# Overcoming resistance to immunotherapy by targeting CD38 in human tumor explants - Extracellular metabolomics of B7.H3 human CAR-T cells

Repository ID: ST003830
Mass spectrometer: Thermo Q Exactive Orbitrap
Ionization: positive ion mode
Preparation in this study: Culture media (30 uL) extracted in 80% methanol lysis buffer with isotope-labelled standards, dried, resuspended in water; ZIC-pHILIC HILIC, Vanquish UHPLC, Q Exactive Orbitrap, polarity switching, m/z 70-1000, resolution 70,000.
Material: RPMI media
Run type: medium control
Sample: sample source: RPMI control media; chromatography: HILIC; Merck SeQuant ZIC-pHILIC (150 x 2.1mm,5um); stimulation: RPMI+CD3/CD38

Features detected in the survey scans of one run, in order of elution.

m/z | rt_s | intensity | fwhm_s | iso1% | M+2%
741.641 | 100 | 6.2e5 | 10 | - | -
155.093 | 100 | 5.6e5 | 8 | - | -
455.335 | 100 | 5.3e5 | 17 | 33 | -
193.109 | 100 | 5.1e5 | 6 | - | -
482.406 | 100 | 4.8e5 | 17 | - | -
792.590 | 100 | 4.7e5 | 14 | 53 | -
746.569 | 100 | 4.6e5 | 14 | - | -
169.109 | 100 | 4.0e5 | 7 | - | -
341.305 | 100 | 3.9e5 | 16 | - | -
178.109 | 100 | 3.6e5 | 8 | - | -
433.352 | 100 | 3.6e5 | 10 | - | -
808.586 | 101 | 3.3e6 | 14 | - | -
703.575 | 101 | 3.2e6 | 15 | 47 | 15
742.637 | 101 | 2.7e6 | 10 | 46 | 13
761.588 | 101 | 2.5e6 | 16 | 27 | 7
85.076 | 101 | 2.3e6 | 5 | - | -
422.348 | 101 | 2.2e6 | 15 | 22 | -
713.609 | 101 | 1.8e6 | 12 | - | -
811.605 | 101 | 1.7e6 | 14 | - | -
685.577 | 101 | 1.4e6 | 12 | - | -
784.585 | 101 | 1.4e6 | 14 | - | -
369.352 | 101 | 1.1e6 | 18 | 33 | 81
719.561 | 101 | 9.7e5 | 12 | 36 | -
789.620 | 101 | 9.1e5 | 15 | 28 | -
405.321 | 101 | 7.9e5 | 15 | 29 | -
415.342 | 101 | 7.3e5 | 12 | 25 | -
813.621 | 101 | 6.8e5 | 15 | - | -
468.390 | 101 | 6.6e5 | 13 | - | -
504.322 | 101 | 6.5e5 | 14 | 26 | -
460.294 | 101 | 6.5e5 | 13 | 32 | -
438.380 | 101 | 6.5e5 | 16 | - | -
691.530 | 101 | 6.2e5 | 12 | 45 | -
331.284 | 101 | 6.1e5 | 16 | - | -
729.591 | 101 | 5.9e5 | 15 | 60 | -
424.364 | 101 | 5.8e5 | 14 | - | -
785.653 | 101 | 5.6e5 | 14 | 51 | 29
584.243 | 101 | 5.2e5 | 12 | 35 | -
388.315 | 101 | 5.1e5 | 18 | - | -
388.379 | 101 | 4.2e5 | 15 | - | -
512.417 | 101 | 4.2e5 | 16 | - | -
731.606 | 101 | 4.0e5 | 14 | - | -
701.560 | 102 | 1.2e6 | 15 | 41 | -
452.285 | 102 | 9.3e5 | 12 | 28 | -
480.316 | 102 | 6.2e5 | 16 | - | -
380.337 | 102 | 4.9e5 | 17 | - | -
350.327 | 102 | 4.1e5 | 18 | - | -
420.332 | 102 | 3.8e5 | 16 | - | -
355.284 | 105 | 1.4e6 | 16 | - | -
798.533 | 105 | 6.8e5 | 12 | 53 | -
373.295 | 105 | 6.6e5 | 15 | - | -
107.086 | 105 | 5.8e5 | 15 | - | -
395.277 | 105 | 4.6e5 | 20 | - | -
343.132 | 105 | 3.6e5 | 9 | - | -
387.311 | 106 | 2.1e6 | 15 | - | -
352.160 | 106 | 1.8e6 | 12 | 13 | -
362.290 | 106 | 1.8e6 | 14 | 24 | -
387.193 | 106 | 1.8e6 | 14 | - | -
345.264 | 106 | 1.4e6 | 14 | 22 | -
343.154 | 106 | 1.4e6 | 16 | 23 | -
770.501 | 106 | 1.3e6 | 12 | 48 | -
427.304 | 106 | 1.3e6 | 18 | 25 | -
327.232 | 106 | 1.3e6 | 13 | 25 | -
441.208 | 106 | 1.3e6 | 15 | 31 | -
453.168 | 106 | 1.2e6 | 13 | 23 | -
390.322 | 106 | 9.4e5 | 15 | 23 | -
397.201 | 106 | 9.4e5 | 15 | 30 | -
313.274 | 106 | 8.8e5 | 17 | - | -
295.118 | 106 | 8.3e5 | 16 | - | -
394.353 | 106 | 7.1e5 | 16 | - | -
345.242 | 106 | 6.9e5 | 14 | - | -
275.113 | 106 | 6.2e5 | 14 | - | -
519.186 | 106 | 5.2e5 | 14 | - | -
404.301 | 106 | 4.7e5 | 14 | - | -
743.278 | 106 | 4.6e5 | 13 | - | -
357.147 | 106 | 4.6e5 | 14 | - | -
271.227 | 106 | 4.3e5 | 12 | - | -
440.213 | 106 | 3.9e5 | 13 | - | -
369.263 | 106 | 3.8e5 | 13 | - | -
281.138 | 107 | 3.6e6 | 15 | 15 | -
536.213 | 107 | 2.2e6 | 16 | 35 | -
135.081 | 107 | 2.2e6 | 15 | - | -
484.191 | 107 | 1.6e6 | 10 | 28 | -
327.008 | 107 | 1.4e6 | 12 | - | -
367.246 | 107 | 1.2e6 | 14 | 18 | -
473.265 | 107 | 9.7e5 | 16 | 35 | -
383.219 | 107 | 9.0e5 | 13 | - | -
457.239 | 107 | 6.6e5 | 18 | - | -
303.232 | 107 | 6.5e5 | 15 | - | -
431.161 | 107 | 5.3e5 | 9 | - | -
385.235 | 107 | 5.2e5 | 12 | - | -
392.228 | 107 | 4.3e5 | 13 | - | -
485.268 | 107 | 4.0e5 | 15 | - | -
624.396 | 107 | 3.9e5 | 7 | - | -
329.269 | 107 | 3.6e5 | 12 | - | -
460.270 | 108 | 1.9e6 | 12 | 32 | -
343.227 | 108 | 1.0e6 | 16 | 27 | -
360.181 | 108 | 9.8e5 | 16 | - | -
325.216 | 108 | 7.9e5 | 10 | - | -
330.264 | 108 | 6.1e5 | 10 | - | -
149.064 | 108 | 5.7e5 | 9 | - | -
331.002 | 108 | 4.5e5 | 13 | - | -
419.256 | 108 | 3.7e5 | 13 | - | -
458.235 | 109 | 1.8e6 | 15 | - | -
105.034 | 109 | 1.6e6 | 15 | - | -
364.197 | 109 | 9.5e5 | 9 | - | -
380.280 | 109 | 9.3e5 | 10 | 20 | -
544.341 | 109 | 8.7e5 | 14 | - | -
297.242 | 109 | 8.1e5 | 13 | - | -
321.242 | 109 | 7.4e5 | 12 | - | -
500.278 | 109 | 6.7e5 | 14 | - | -
535.217 | 109 | 6.2e5 | 16 | - | -
487.281 | 109 | 6.1e5 | 14 | - | -
354.264 | 109 | 5.6e5 | 12 | - | -
483.251 | 109 | 5.4e5 | 14 | - | -
341.211 | 109 | 5.1e5 | 10 | - | -
415.241 | 109 | 4.4e5 | 14 | - | -
388.197 | 109 | 3.9e5 | 12 | - | -
404.219 | 109 | 3.7e5 | 9 | - | -
106.014 | 110 | 3.5e6 | 10 | - | -
162.076 | 110 | 2.7e6 | 9 | - | -
570.356 | 110 | 1.5e6 | 15 | 32 | -
329.005 | 110 | 1.2e6 | 14 | - | -
568.341 | 110 | 1.2e6 | 16 | - | -
459.252 | 110 | 1.0e6 | 13 | - | -
359.221 | 110 | 9.9e5 | 12 | 33 | -
319.227 | 110 | 9.2e5 | 14 | - | -
596.365 | 110 | 7.4e5 | 12 | - | -
301.216 | 110 | 6.5e5 | 12 | - | -
510.356 | 110 | 6.3e5 | 13 | - | -
350.181 | 110 | 5.8e5 | 7 | - | -
518.276 | 110 | 4.9e5 | 13 | - | -
277.216 | 110 | 4.8e5 | 12 | - | -
317.211 | 110 | 4.6e5 | 10 | - | -
277.128 | 110 | 4.3e5 | 9 | - | -
299.222 | 110 | 4.2e5 | 9 | - | -
293.196 | 110 | 4.2e5 | 10 | - | -
353.079 | 110 | 4.1e5 | 10 | - | -
359.165 | 110 | 3.8e5 | 10 | - | -
159.065 | 110 | 3.7e5 | 8 | - | -
316.212 | 112 | 2.0e6 | 10 | - | -
243.183 | 112 | 1.9e6 | 6 | - | -
335.221 | 112 | 9.5e5 | 12 | - | -
351.180 | 112 | 9.4e5 | 8 | - | -
171.138 | 112 | 8.6e5 | 12 | - | -
276.196 | 112 | 8.4e5 | 10 | - | -
86.097 | 112 | 8.2e5 | 26 | - | -
337.236 | 112 | 8.1e5 | 9 | - | -
238.180 | 112 | 7.0e5 | 8 | - | -
361.237 | 112 | 7.0e5 | 12 | - | -
240.121 | 112 | 6.9e5 | 7 | - | -
279.232 | 112 | 6.5e5 | 12 | - | -
345.275 | 112 | 5.8e5 | 8 | - | -
267.196 | 112 | 5.6e5 | 10 | - | -
280.137 | 112 | 5.6e5 | 8 | - | -
377.232 | 112 | 5.5e5 | 10 | - | -
147.040 | 112 | 5.5e5 | 8 | - | -
401.262 | 112 | 4.9e5 | 12 | - | -
235.165 | 112 | 4.9e5 | 8 | - | -
357.236 | 112 | 4.7e5 | 7 | - | -
285.206 | 112 | 4.7e5 | 10 | - | -
290.171 | 112 | 4.5e5 | 8 | - | -
357.206 | 112 | 4.3e5 | 9 | - | -
101.060 | 112 | 4.3e5 | 9 | - | -
309.205 | 112 | 3.9e5 | 9 | - | -
199.133 | 112 | 3.8e5 | 6 | - | -
279.180 | 112 | 3.7e5 | 6 | - | -
293.211 | 112 | 3.6e5 | 6 | - | -
315.253 | 112 | 3.6e5 | 9 | - | -
480.345 | 112 | 3.5e5 | 9 | - | -
192.139 | 113 | 1.7e6 | 7 | - | -
353.230 | 113 | 1.2e6 | 8 | - | -
239.128 | 113 | 1.0e6 | 7 | - | -
408.238 | 113 | 6.4e5 | 8 | - | -
375.216 | 113 | 4.4e5 | 10 | - | -
167.107 | 113 | 4.0e5 | 6 | - | -
104.107 | 114 | 2.2e6 | 18 | - | -
295.227 | 114 | 1.6e6 | 13 | - | -
313.237 | 114 | 1.1e6 | 9 | - | -
476.278 | 114 | 7.0e5 | 14 | - | -
269.211 | 114 | 6.9e5 | 8 | - | -
309.228 | 114 | 6.8e5 | 7 | - | -
398.291 | 114 | 6.7e5 | 3 | - | -
296.131 | 114 | 6.7e5 | 7 | - | -
423.275 | 114 | 5.6e5 | 10 | - | -
508.377 | 114 | 4.1e5 | 10 | - | -
331.248 | 115 | 1.8e6 | 9 | - | -
379.249 | 115 | 8.7e5 | 8 | - | -
163.133 | 115 | 6.3e5 | 7 | - | -
279.134 | 115 | 5.0e5 | 5 | - | -
137.082 | 116 | 2.1e6 | 9 | - | -
140.082 | 116 | 1.8e6 | 9 | - | -
379.070 | 116 | 1.6e6 | 17 | - | -
151.098 | 116 | 1.4e6 | 16 | - | -
696.438 | 116 | 1.2e6 | 13 | - | -
154.098 | 116 | 8.0e5 | 12 | - | -
167.093 | 116 | 4.9e5 | 10 | - | -
608.386 | 117 | 2.7e6 | 13 | - | -
517.331 | 117 | 2.5e6 | 11 | - | -
652.412 | 117 | 2.0e6 | 14 | - | -
464.284 | 117 | 1.4e6 | 14 | - | -
